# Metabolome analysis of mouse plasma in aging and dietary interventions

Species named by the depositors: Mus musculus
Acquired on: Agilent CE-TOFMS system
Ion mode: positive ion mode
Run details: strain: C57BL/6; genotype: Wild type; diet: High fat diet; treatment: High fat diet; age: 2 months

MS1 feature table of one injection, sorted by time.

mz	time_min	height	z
338.268	8.14	3.0e3	-
66.917	8.14	2.4e3	-
66.234	8.15	5.8e3	-
297.239	8.15	5.4e3	-
66.517	8.17	3.9e3	-
200.955	8.17	2.9e3	-
426.219	8.17	2.8e3	-
67.162	8.17	2.7e3	-
55.108	8.19	7.0e3	-
487.365	8.22	4.3e3	-
223.099	8.22	3.8e3	-
66.832	8.22	3.0e3	-
369.301	8.23	6.9e3	-
85.026	8.24	1.4e4	-
93.024	8.25	2.8e3	-
158.088	8.26	6.0e3	-
385.297	8.26	3.1e3	-
66.728	8.27	3.6e3	-
66.159	8.29	1.1e4	-
83.149	8.29	2.3e3	-
122.059	8.30	2.8e3	-
117.017	8.35	4.6e3	-
68.017	8.35	4.2e3	-
93.057	8.36	3.5e3	-
66.757	8.42	3.6e3	-
413.323	8.44	4.2e3	-
66.230	8.45	7.9e3	-
68.022	8.45	4.0e3	-
66.160	8.46	1.2e4	-
66.549	8.46	4.7e3	-
153.035	8.47	7.0e3	-
134.997	8.47	6.6e3	-
116.986	8.47	6.2e3	-
162.990	8.47	5.0e3	-
135.028	8.47	4.2e3	-
219.054	8.47	3.7e3	-
84.962	8.48	3.1e3	-
162.995	8.49	3.5e3	-
179.030	8.50	3.1e3	-
443.334	8.52	4.9e3	-
67.162	8.52	3.2e3	-
65.893	8.53	1.0e4	-
355.287	8.53	6.1e3	-
83.149	8.56	2.5e3	-
487.358	8.57	3.2e3	-
59.050	8.57	2.8e3	-
101.012	8.59	1.3e4	-
137.031	8.59	1.2e4	1
203.078	8.59	9.4e3	1
119.020	8.59	6.4e3	-
104.005	8.59	3.4e3	-
197.002	8.59	2.6e3	-
67.271	8.62	2.6e3	-
385.297	8.62	2.5e3	1
182.032	8.62	2.4e3	-
66.281	8.64	6.9e3	-
66.709	8.64	4.0e3	-
297.238	8.64	3.1e3	-
267.234	8.65	2.8e3	1
66.253	8.66	7.9e3	-
65.701	8.67	1.4e4	-
66.168	8.67	1.2e4	-
85.026	8.67	6.5e3	-
66.964	8.67	3.0e3	-
487.365	8.69	3.1e3	-
93.054	8.70	4.4e3	-
66.643	8.70	4.2e3	-
66.615	8.74	4.4e3	-
67.436	8.74	2.3e3	-
66.024	8.75	8.5e3	-
162.990	8.75	3.6e3	-
97.172	8.76	4.9e3	-
65.991	8.78	8.9e3	-
66.884	8.78	3.3e3	-
107.072	8.78	3.2e3	-
385.290	8.78	2.6e3	-
162.995	8.79	3.5e3	-
66.997	8.79	3.1e3	-
68.072	8.79	2.7e3	-
67.304	8.79	2.5e3	-
66.531	8.80	4.8e3	-
66.681	8.82	4.0e3	-
129.033	8.83	1.1e4	-
311.260	8.84	4.2e3	-
67.342	8.84	2.5e3	-
66.230	8.85	8.2e3	-
116.997	8.86	5.0e3	-
51.106	8.86	2.3e3	-
65.822	8.88	1.2e4	-
66.380	8.88	6.2e3	-
83.149	8.88	2.6e3	-
68.023	8.89	4.2e3	-
487.365	8.89	3.1e3	-
101.009	8.89	2.5e3	-
66.160	8.92	1.3e4	-
66.005	8.92	8.7e3	-
66.898	8.92	3.4e3	-
66.874	8.94	3.5e3	-
183.210	8.94	2.3e3	-
66.319	8.95	6.4e3	-
311.254	8.99	4.8e3	-
66.615	9.00	4.2e3	-
66.818	9.00	3.6e3	-
116.986	9.02	4.5e3	-
117.010	9.02	2.8e3	-
68.090	9.02	2.4e3	-
129.029	9.03	1.1e4	-
311.260	9.04	4.5e3	-
162.995	9.05	3.3e3	-
66.992	9.05	3.0e3	-
66.559	9.06	4.8e3	-
107.072	9.06	3.4e3	-
297.245	9.06	2.7e3	-
67.370	9.08	2.4e3	-
66.625	9.09	4.6e3	-
68.997	9.10	5.9e3	-
67.238	9.12	2.8e3	-
311.254	9.13	4.5e3	-
101.013	9.14	2.6e3	-
111.991	9.15	2.4e3	-
66.277	9.16	7.0e3	-
66.296	9.16	6.9e3	-
135.024	9.16	3.6e3	-
251.073	9.17	2.3e3	-
66.230	9.18	8.0e3	-
93.052	9.18	4.9e3	-
65.921	9.20	9.3e3	-
129.033	9.22	1.1e4	-
65.958	9.22	9.1e3	-
116.986	9.22	4.4e3	-
83.149	9.22	2.4e3	-
125.039	9.22	2.4e3	-
165.007	9.24	2.7e3	-
65.996	9.25	9.0e3	-
67.219	9.25	2.8e3	-
107.073	9.26	3.1e3	-
385.290	9.26	2.6e3	-
197.229	9.27	2.3e3	-
64.980	9.28	2.6e3	-
297.245	9.28	2.5e3	-
129.029	9.29	1.1e4	-
64.023	9.29	2.4e3	-
66.028	9.30	8.5e3	-
66.024	9.32	8.8e3	-
67.247	9.32	2.7e3	-
487.358	9.35	3.0e3	-
129.033	9.36	1.1e4	-
162.990	9.36	4.6e3	-
66.747	9.36	3.8e3	-
182.038	9.36	2.5e3	-
97.211	9.36	2.4e3	-
153.035	9.37	6.6e3	-
68.022	9.38	4.2e3	-
297.245	9.38	2.9e3	-
66.992	9.39	3.2e3	-
66.319	9.40	6.7e3	-
66.371	9.42	6.0e3	-
129.029	9.43	1.1e4	-
68.075	9.43	2.5e3	-
201.111	9.44	2.4e3	-
147.041	9.46	8.5e3	-
182.032	9.46	2.7e3	-
68.020	9.47	4.4e3	-
251.073	9.47	2.5e3	-
93.054	9.48	4.8e3	-
67.209	9.48	3.0e3	-
116.986	9.49	5.0e3	-
162.990	9.49	3.5e3	-
165.014	9.49	2.9e3	-
117.010	9.49	2.8e3	-
164.984	9.49	2.3e3	-
65.944	9.50	9.4e3	-
267.228	9.50	2.5e3	-
183.215	9.50	2.4e3	-
297.245	9.52	2.6e3	-
65.794	9.53	1.2e4	-
64.019	9.53	2.7e3	-
67.285	9.53	2.6e3	-
67.465	9.54	2.3e3	-
66.700	9.55	4.1e3	-
129.033	9.57	1.1e4	-
107.072	9.57	3.3e3	-
129.029	9.58	1.2e4	-
55.037	9.58	1.0e4	-
65.743	9.60	1.4e4	-
93.091	9.62	5.3e3	-
62.060	9.63	6.8e3	-
66.019	9.64	8.8e3	-
116.996	9.64	4.6e3	-
203.078	9.64	2.9e3	-
67.379	9.66	2.4e3	-
65.850	9.67	1.1e4	-
66.160	9.68	1.3e4	-
107.072	9.68	3.4e3	-
87.082	9.68	2.4e3	-
51.106	9.68	2.3e3	-
68.998	9.69	5.7e3	-
66.230	9.72	8.2e3	-
165.014	9.72	2.3e3	-
107.069	9.73	4.2e3	-
135.028	9.75	3.9e3	-
219.054	9.76	5.4e3	-
311.254	9.76	4.5e3	-
162.995	9.76	3.8e3	-
68.024	9.76	3.7e3	-
67.256	9.76	2.7e3	-
385.291	9.76	2.4e3	-
66.024	9.78	8.7e3	-
197.229	9.78	2.5e3	-
83.149	9.78	2.5e3	-
64.018	9.80	2.7e3	-
116.986	9.83	4.6e3	-
162.990	9.83	3.5e3	-
117.010	9.83	2.8e3	-
165.021	9.83	2.4e3	-
164.992	9.84	2.5e3	-
69.055	9.86	8.7e3	-
97.171	9.86	5.2e3	-
129.029	9.87	1.1e4	-
66.540	9.88	4.8e3	-
66.024	9.90	8.6e3	-
267.234	9.90	2.4e3	-
385.291	9.92	2.3e3	-
65.864	9.94	1.1e4	-
67.021	9.94	3.1e3	-
487.358	9.94	3.0e3	-
67.313	9.94	2.6e3	-
87.081	9.95	2.5e3	-
67.342	9.95	2.5e3	-
67.219	9.97	2.9e3	-
182.038	9.97	2.5e3	-
101.009	9.98	2.5e3	-
66.634	10.00	4.4e3	-
67.266	10.00	2.7e3	-
76.076	10.02	7.6e3	-
288.254	10.02	6.2e3	-
60.082	10.03	2.4e3	-
55.037	10.04	1.0e4	-
66.408	10.04	5.8e3	-
116.996	10.05	5.3e3	-
93.051	10.05	5.0e3	-
68.020	10.05	4.1e3	-
101.009	10.05	2.8e3	-
66.160	10.06	1.3e4	-
162.990	10.06	3.9e3	-
129.033	10.09	1.1e4	-
311.260	10.09	4.4e3	-
251.073	10.09	2.6e3	-
107.072	10.12	3.6e3	-
162.995	10.13	3.4e3	-
182.032	10.13	2.9e3	-
65.958	10.14	9.2e3	-
67.025	10.16	3.1e3	-
125.039	10.16	2.5e3	-
67.191	10.18	3.4e3	-
66.869	10.23	3.5e3	-
83.149	10.24	2.4e3	-
141.111	10.25	3.6e3	-
67.030	10.25	3.2e3	-
165.007	10.25	2.7e3	-
64.016	10.26	2.5e3	-
116.986	10.28	5.0e3	-
114.062	10.28	2.5e3	-
311.254	10.30	4.2e3	-
297.245	10.30	2.7e3	-
182.038	10.32	2.8e3	-
421.353	10.33	2.5e3	1
66.211	10.34	9.3e3	-
66.587	10.35	4.7e3	-
87.084	10.36	2.5e3	-
66.024	10.37	8.7e3	-
129.029	10.38	1.1e4	-
101.009	10.38	2.3e3	-
67.351	10.39	2.5e3	-
121.069	10.40	2.4e3	-
66.230	10.42	7.9e3	-
68.075	10.42	2.7e3	-
66.352	10.43	6.1e3	-
162.995	10.44	3.0e3	-
84.078	10.45	3.8e3	-
74.135	10.45	3.0e3	-
100.076	10.45	2.7e3	-
147.363	10.46	7.2e3	-
211.084	10.46	2.6e3	-
65.996	10.47	8.8e3	-
66.206	10.50	9.5e3	-
487.365	10.50	2.8e3	-
116.996	10.52	5.2e3	-
66.964	10.52	3.1e3	-
162.990	10.53	4.3e3	-
67.228	10.53	2.8e3	-
66.785	10.54	3.7e3	-
203.083	10.54	2.5e3	-
311.260	10.55	4.4e3	-
55.037	10.57	1.0e4	-
93.050	10.58	4.3e3	-
107.072	10.58	3.7e3	-
67.394	10.58	2.6e3	-
83.149	10.58	2.4e3	-
182.037	10.62	2.7e3	-
487.365	10.62	2.7e3	-
101.012	10.62	2.6e3	-
65.981	10.63	8.7e3	-
87.081	10.63	2.4e3	-
125.039	10.64	2.4e3	-
66.277	10.65	7.6e3	-
67.247	10.65	2.7e3	-
129.032	10.66	1.0e4	-
385.290	10.67	2.5e3	-
68.998	10.68	5.5e3	-
165.021	10.68	2.7e3	-
68.017	10.70	3.9e3	-
116.986	10.72	3.8e3	-
67.233	10.72	3.0e3	-
165.006	10.72	2.5e3	-
267.228	10.73	2.3e3	-
65.929	10.75	1.0e4	-
182.032	10.76	2.6e3	-
66.028	10.78	8.7e3	-
64.018	10.78	2.4e3	-
162.995	10.79	3.7e3	-
101.012	10.79	2.8e3	-
161.131	10.82	1.3e4	-
55.037	10.82	1.0e4	-
147.112	10.82	5.9e3	-
67.025	10.82	3.2e3	-
165.021	10.82	2.6e3	-
93.054	10.83	4.3e3	-
67.342	10.83	2.6e3	-
88.066	10.84	7.4e3	-
93.050	10.84	4.1e3	-
66.634	10.86	4.5e3	-
68.023	10.88	3.7e3	-
66.343	10.89	6.2e3	-
66.493	10.89	5.1e3	-
165.007	10.89	2.4e3	-
385.290	10.89	2.3e3	1
65.977	10.90	8.6e3	-
311.260	10.90	4.3e3	-
67.162	10.90	3.4e3	-
129.032	10.92	1.0e4	-
297.245	10.92	2.5e3	-
55.037	10.94	9.7e3	-
66.813	11.00	3.5e3	-
487.358	11.00	2.9e3	-
64.020	11.00	2.7e3	-
201.112	11.00	2.3e3	-
311.254	11.02	4.6e3	1
93.050	11.02	4.3e3	-
297.238	11.02	2.6e3	-
65.762	11.04	1.3e4	-
251.073	11.04	2.7e3	-
67.360	11.06	2.6e3	-
66.230	11.09	8.3e3	-
66.709	11.10	4.0e3	-
114.067	11.12	1.1e4	-
66.253	11.12	7.7e3	-
100.080	11.12	2.7e3	-
297.245	11.12	2.6e3	-
183.215	11.13	2.3e3	-
66.634	11.14	4.5e3	-
125.039	11.15	2.5e3	-
93.054	11.16	4.7e3	-
66.671	11.16	4.2e3	-
311.260	11.16	4.0e3	-
413.330	11.16	3.3e3	-
66.973	11.16	3.1e3	-
487.365	11.16	2.8e3	-
84.962	11.17	3.4e3	-
182.038	11.17	2.6e3	-
165.007	11.17	2.5e3	-
101.009	11.17	2.4e3	-
201.111	11.17	2.4e3	-
64.019	11.18	2.4e3	-
65.958	11.19	9.0e3	-
66.296	11.22	7.0e3	-
87.081	11.22	2.6e3	-
66.219	11.23	9.3e3	-
182.032	11.23	2.7e3	-
67.375	11.23	2.5e3	-
65.742	11.24	1.4e4	-
162.990	11.24	4.7e3	-
123.056	11.25	3.5e3	-
55.037	11.26	1.0e4	-
68.018	11.26	4.1e3	-
129.032	11.28	1.0e4	-
66.324	11.28	6.7e3	-
107.069	11.28	3.3e3	-
147.107	11.28	2.6e3	-
487.358	11.29	2.6e3	-
64.019	11.29	2.5e3	-
385.290	11.30	2.6e3	-
64.016	11.30	2.6e3	-
93.050	11.32	4.2e3	-
66.912	11.32	3.4e3	-
83.149	11.32	2.5e3	-
66.277	11.33	7.6e3	-
116.986	11.33	4.2e3	-
311.254	11.34	4.3e3	-
297.245	11.34	2.7e3	-
